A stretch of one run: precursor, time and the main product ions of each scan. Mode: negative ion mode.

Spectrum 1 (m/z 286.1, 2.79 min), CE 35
69.0, 769
113.0, 1000

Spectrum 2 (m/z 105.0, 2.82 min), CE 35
59.0, 1000

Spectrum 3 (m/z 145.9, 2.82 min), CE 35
58.0, 255
62.0, 63
87.9, 207
102.0, 375
102.9, 134
102.9, 1000
102.9, 131
103.9, 98
117.9, 47
123.9, 62
145.9, 66

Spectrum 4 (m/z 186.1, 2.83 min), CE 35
58.0, 27
62.0, 379
66.0, 104
83.0, 22
102.9, 22
113.0, 33
125.1, 127
139.9, 75
139.9, 23
140.9, 68
156.1, 319
157.1, 26
157.9, 29
186.1, 1000

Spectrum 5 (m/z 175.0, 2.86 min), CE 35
62.0, 769
103.9, 46
119.0, 339
119.0, 47
129.1, 44
147.0, 1000
147.0, 120
148.0, 137
158.1, 40
175.0, 69

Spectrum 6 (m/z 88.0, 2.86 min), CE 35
55.7, 259
58.2, 312
60.4, 276
63.3, 319
70.7, 263
71.0, 367
78.5, 290
79.4, 326
79.4, 355
84.8, 329
87.7, 1000
87.7, 439

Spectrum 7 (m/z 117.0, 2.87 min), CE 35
59.0, 94
73.0, 1000
99.0, 106
99.9, 50
116.9, 169
116.9, 86
117.0, 210

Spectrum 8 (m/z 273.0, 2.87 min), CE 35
103.0, 174
115.0, 60
131.0, 1000
159.0, 885

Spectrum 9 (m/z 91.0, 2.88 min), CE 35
55.0, 404
56.6, 354
56.7, 349
62.1, 446
69.4, 402
70.6, 436
71.4, 392
79.1, 392
84.6, 410
85.5, 534
87.0, 537
87.7, 1000
88.5, 403

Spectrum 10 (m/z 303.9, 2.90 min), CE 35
102.0, 129
102.9, 67
103.0, 194
115.0, 47
131.0, 1000
145.9, 212
159.0, 730
189.9, 61
247.9, 61

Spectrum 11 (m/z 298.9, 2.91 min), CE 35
78.0, 15
80.0, 242
83.0, 14
83.0, 14
87.7, 17
87.7, 13
97.0, 14
99.0, 88
161.8, 25
163.8, 24
178.9, 16
298.9, 1000
299.0, 10

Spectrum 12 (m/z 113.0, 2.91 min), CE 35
69.0, 1000
113.0, 54

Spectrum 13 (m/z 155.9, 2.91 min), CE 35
58.0, 876
155.9, 1000

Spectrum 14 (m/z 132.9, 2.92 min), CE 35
132.9, 1000

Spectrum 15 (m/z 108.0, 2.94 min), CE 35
62.0, 1000
94.9, 64
95.9, 75

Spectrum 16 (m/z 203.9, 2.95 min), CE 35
58.0, 275
59.0, 451
83.0, 80
87.9, 107
102.9, 284
106.0, 97
116.0, 1000
117.0, 168
118.9, 590
160.0, 882
161.0, 129
166.8, 172
203.8, 219
203.9, 97

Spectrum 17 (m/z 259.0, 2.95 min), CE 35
58.0, 245
84.9, 516
91.9, 152
102.9, 145
146.9, 218
155.0, 903
157.9, 258
159.9, 415
175.0, 492
189.0, 346
195.0, 435
221.8, 1000
222.8, 210
223.8, 544

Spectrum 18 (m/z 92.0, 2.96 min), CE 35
65.0, 50
66.0, 1000
87.7, 143

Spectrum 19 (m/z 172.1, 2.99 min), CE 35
156.1, 509
157.1, 51
172.1, 1000

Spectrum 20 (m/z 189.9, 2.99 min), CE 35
62.0, 60
87.9, 102
102.0, 1000
102.9, 991
102.9, 243
103.9, 136
117.9, 98
118.9, 89
143.9, 195
145.9, 957
146.9, 151
161.9, 70

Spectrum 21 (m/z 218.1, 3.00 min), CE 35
156.1, 183
172.1, 1000
173.1, 73

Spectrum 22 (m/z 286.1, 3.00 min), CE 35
69.0, 779
113.0, 1000

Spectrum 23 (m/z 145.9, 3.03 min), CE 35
58.0, 190
62.0, 48
87.9, 179
102.0, 380
102.9, 106
102.9, 1000
102.9, 100
103.9, 64
117.9, 46
123.9, 67
145.9, 72

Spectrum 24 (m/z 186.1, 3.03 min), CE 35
58.0, 30
62.0, 394
66.0, 111
83.0, 30
113.0, 51
125.1, 110
139.9, 79
139.9, 25
140.9, 93
155.9, 26
156.1, 324
157.9, 28
157.9, 32
186.1, 1000

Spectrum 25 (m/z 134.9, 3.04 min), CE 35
134.9, 1000

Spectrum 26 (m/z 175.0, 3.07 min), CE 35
62.0, 685
119.0, 363
119.0, 50
129.1, 41
147.0, 1000
147.0, 137
148.0, 106
175.0, 71

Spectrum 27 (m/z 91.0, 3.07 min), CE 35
53.2, 339
56.1, 395
66.0, 363
67.8, 342
69.1, 337
74.5, 332
87.7, 1000

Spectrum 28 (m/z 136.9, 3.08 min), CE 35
93.0, 29
136.9, 1000
137.0, 10

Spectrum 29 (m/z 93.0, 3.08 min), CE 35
66.0, 1000
93.0, 42
93.0, 62

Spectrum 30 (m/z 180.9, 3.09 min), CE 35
58.0, 770
60.0, 78
114.9, 116
116.9, 615
137.9, 39
180.8, 94
180.9, 1000

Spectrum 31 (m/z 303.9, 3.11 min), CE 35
102.0, 138
102.9, 54
103.0, 185
115.0, 70
131.0, 1000
145.9, 251
159.0, 898
189.9, 83
203.9, 46
247.9, 74
259.9, 58

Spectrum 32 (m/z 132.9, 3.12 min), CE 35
132.9, 1000

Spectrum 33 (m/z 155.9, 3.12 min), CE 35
58.0, 901
155.9, 1000

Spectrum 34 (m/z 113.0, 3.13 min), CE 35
69.0, 1000
113.0, 59

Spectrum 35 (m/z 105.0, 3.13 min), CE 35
59.0, 1000

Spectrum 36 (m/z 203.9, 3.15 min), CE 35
58.0, 148
59.0, 445
73.0, 74
83.0, 72
102.9, 455
103.9, 71
116.0, 1000
117.0, 121
118.9, 712
132.0, 63
155.9, 62
160.0, 979
161.0, 96
203.8, 158

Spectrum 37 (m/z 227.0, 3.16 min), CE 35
69.0, 54
83.0, 289
103.0, 234
113.0, 87
115.0, 75
125.9, 273
126.9, 330
127.9, 314
131.0, 1000
132.0, 84
159.0, 742
180.8, 97
200.1, 70
226.8, 796

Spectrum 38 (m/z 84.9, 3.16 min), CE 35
69.0, 45
84.9, 1000
85.0, 13

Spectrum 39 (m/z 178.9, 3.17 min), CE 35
58.0, 759
85.0, 44
114.9, 632
135.9, 68
178.8, 97
178.9, 1000

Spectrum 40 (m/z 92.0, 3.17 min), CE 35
59.6, 99
60.6, 82
66.0, 1000
80.5, 96
84.5, 98
87.7, 100
87.7, 122
92.0, 117

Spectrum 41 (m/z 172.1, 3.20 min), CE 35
145.0, 35
156.1, 577
157.1, 58
172.1, 1000

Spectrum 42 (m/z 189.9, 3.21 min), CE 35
62.0, 56
87.9, 76
102.0, 1000
102.9, 924
102.9, 196
103.9, 129
117.9, 100
118.9, 77
143.9, 180
145.9, 750
146.9, 141
161.9, 74

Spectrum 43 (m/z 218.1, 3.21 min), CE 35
156.1, 203
172.1, 1000
173.1, 73

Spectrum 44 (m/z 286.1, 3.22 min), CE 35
69.0, 570
113.0, 1000

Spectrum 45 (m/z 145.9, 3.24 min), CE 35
58.0, 156
87.9, 150
102.0, 370
102.9, 109
102.9, 1000
102.9, 88
103.9, 70
123.9, 53
145.9, 65

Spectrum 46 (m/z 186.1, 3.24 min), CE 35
58.0, 42
59.0, 32
62.0, 463
66.0, 81
69.0, 32
113.0, 57
125.1, 133
139.9, 77
140.9, 86
142.9, 33
156.1, 344
157.1, 37
159.0, 43
186.1, 1000

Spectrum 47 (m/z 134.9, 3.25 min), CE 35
89.0, 5
134.9, 1000

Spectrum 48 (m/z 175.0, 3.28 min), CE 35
62.0, 408
119.0, 301
119.0, 52
147.0, 1000
147.0, 144
148.0, 85
175.0, 81

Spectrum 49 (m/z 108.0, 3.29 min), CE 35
62.0, 1000
94.9, 45
95.9, 67

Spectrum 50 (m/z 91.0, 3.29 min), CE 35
56.1, 563
58.0, 578
71.1, 760
87.7, 1000

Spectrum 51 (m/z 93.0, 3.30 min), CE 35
66.0, 1000
93.0, 43
93.0, 46

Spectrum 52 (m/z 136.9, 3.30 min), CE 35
93.0, 22
136.9, 1000
137.0, 7

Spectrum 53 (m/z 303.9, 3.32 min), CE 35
87.0, 41
102.0, 146
102.9, 53
103.0, 194
115.0, 61
131.0, 1000
145.9, 200
159.0, 657
189.9, 59
247.9, 52
259.9, 40

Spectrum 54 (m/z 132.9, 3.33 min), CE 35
132.9, 1000

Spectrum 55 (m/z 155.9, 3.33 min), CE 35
58.0, 828
155.9, 1000

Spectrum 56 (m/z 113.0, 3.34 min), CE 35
69.0, 1000
113.0, 62

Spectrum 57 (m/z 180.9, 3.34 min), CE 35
58.0, 617
60.0, 59
83.0, 25
92.9, 29
114.9, 107
116.9, 522
136.9, 31
137.9, 61
180.8, 132
180.9, 1000

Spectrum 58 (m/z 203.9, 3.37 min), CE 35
58.0, 130
59.0, 536
73.0, 105
87.9, 123
102.9, 359
103.9, 97
106.0, 71
116.0, 1000
117.0, 204
118.9, 710
160.0, 854
161.0, 126
166.8, 73
203.8, 119

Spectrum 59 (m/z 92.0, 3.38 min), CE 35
57.3, 187
62.1, 163
63.1, 166
66.0, 1000
71.1, 168
71.6, 171
72.8, 177
74.5, 178
74.5, 186
81.1, 217
87.7, 404
87.7, 338

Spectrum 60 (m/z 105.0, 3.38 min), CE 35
59.0, 1000

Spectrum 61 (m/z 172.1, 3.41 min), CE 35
145.0, 41
156.1, 563
157.1, 57
172.1, 1000

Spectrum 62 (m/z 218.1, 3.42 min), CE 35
156.1, 165
172.1, 1000
173.1, 78

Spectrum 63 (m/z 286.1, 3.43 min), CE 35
69.0, 825
113.0, 1000

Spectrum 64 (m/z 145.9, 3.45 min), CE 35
58.0, 197
62.0, 47
87.9, 219
102.0, 395
102.9, 107
102.9, 1000
102.9, 102
103.9, 78
123.9, 56
145.9, 78

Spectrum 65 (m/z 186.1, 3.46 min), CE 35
58.0, 40
62.0, 473
66.0, 76
83.0, 30
113.0, 35
125.1, 128
139.9, 91
140.9, 94
155.9, 25
156.1, 336
157.1, 44
157.9, 37
159.0, 67
186.1, 1000

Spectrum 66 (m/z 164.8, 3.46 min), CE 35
58.0, 277
63.0, 227
66.0, 109
67.0, 54
91.0, 177
121.0, 49
121.9, 731
136.9, 99
137.0, 31
137.9, 32
164.8, 1000
164.9, 77
165.0, 34

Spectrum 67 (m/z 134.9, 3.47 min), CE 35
134.9, 1000

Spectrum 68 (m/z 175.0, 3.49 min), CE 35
62.0, 327
119.0, 365
119.0, 56
147.0, 1000
147.0, 133
148.0, 57
175.0, 79

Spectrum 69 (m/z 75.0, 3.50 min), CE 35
50.3, 12
53.8, 11
55.3, 12
66.9, 11
73.0, 64
75.0, 1000

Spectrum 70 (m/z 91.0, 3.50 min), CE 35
53.3, 420
54.9, 422
55.8, 433
56.8, 548
60.4, 468
62.1, 427
67.0, 419
69.5, 412
74.7, 451
87.7, 813
87.7, 1000

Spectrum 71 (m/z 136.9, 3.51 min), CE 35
91.0, 6
93.0, 24
136.9, 1000
137.0, 10

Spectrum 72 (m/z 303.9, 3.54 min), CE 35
102.0, 118
102.9, 68
103.0, 192
115.0, 54
131.0, 1000
145.9, 248
159.0, 807
159.8, 61
189.9, 64
247.9, 50
259.9, 56

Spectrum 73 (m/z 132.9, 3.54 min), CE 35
132.9, 1000

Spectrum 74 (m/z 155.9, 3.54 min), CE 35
58.0, 907
155.9, 1000

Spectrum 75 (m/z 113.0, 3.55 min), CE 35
69.0, 1000
113.0, 60

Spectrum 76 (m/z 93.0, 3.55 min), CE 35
66.0, 1000
87.7, 47
87.7, 45
93.0, 62
93.0, 59

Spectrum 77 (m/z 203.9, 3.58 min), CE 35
58.0, 86
59.0, 454
73.0, 86
87.9, 127
102.9, 378
103.9, 142
106.0, 73
116.0, 1000
117.0, 233
118.9, 646
160.0, 898
161.0, 125
166.8, 75
203.8, 79

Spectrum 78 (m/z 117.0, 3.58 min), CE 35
59.0, 264
73.0, 1000
99.0, 108
99.9, 75
116.9, 265
116.9, 91
117.0, 235
117.1, 98

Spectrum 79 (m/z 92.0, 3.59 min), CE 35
53.4, 115
58.7, 132
59.1, 125
62.1, 134
64.1, 126
66.0, 1000
66.1, 130
69.9, 126
70.6, 136
70.6, 190
70.6, 156
87.7, 201
87.7, 152
91.9, 253

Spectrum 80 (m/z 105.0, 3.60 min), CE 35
59.0, 1000

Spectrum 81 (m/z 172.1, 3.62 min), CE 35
131.1, 29
145.0, 54
156.1, 668
157.1, 62
172.1, 1000

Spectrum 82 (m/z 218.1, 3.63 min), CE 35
156.1, 198
172.1, 1000
173.1, 77

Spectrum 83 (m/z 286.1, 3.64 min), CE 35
69.0, 857
113.0, 1000

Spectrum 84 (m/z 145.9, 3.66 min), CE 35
58.0, 124
87.9, 187
102.0, 396
102.9, 92
102.9, 1000
102.9, 117
103.9, 80
117.9, 45
119.9, 40
123.9, 97
145.9, 74

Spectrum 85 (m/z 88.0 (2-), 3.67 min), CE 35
66.1, 608
81.0, 647
87.7, 902
88.0, 761
91.9, 1000
94.0, 713
94.2, 566
116.0, 630
127.9, 615
136.1, 668
145.0, 594
153.0, 595
158.8, 567
159.1, 599

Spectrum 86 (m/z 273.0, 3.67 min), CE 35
103.0, 154
115.0, 65
131.0, 1000
159.0, 819

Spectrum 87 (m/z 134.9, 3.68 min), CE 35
134.9, 1000

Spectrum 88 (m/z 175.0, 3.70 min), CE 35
62.0, 188
119.0, 407
119.0, 63
147.0, 1000
147.0, 132
175.0, 83

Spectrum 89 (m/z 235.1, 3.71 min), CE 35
62.0, 1000
134.9, 58

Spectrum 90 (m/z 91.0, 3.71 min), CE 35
53.5, 430
55.0, 496
61.7, 479
62.1, 463
62.1, 486
65.0, 505
70.6, 615
72.4, 469
73.0, 510
76.3, 469
78.1, 457
87.7, 729
87.7, 1000

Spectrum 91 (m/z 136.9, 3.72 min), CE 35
93.0, 21
136.9, 1000
137.0, 9

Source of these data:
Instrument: Thermo Q Exactive Orbitrap
Sample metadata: run type: blank
Study: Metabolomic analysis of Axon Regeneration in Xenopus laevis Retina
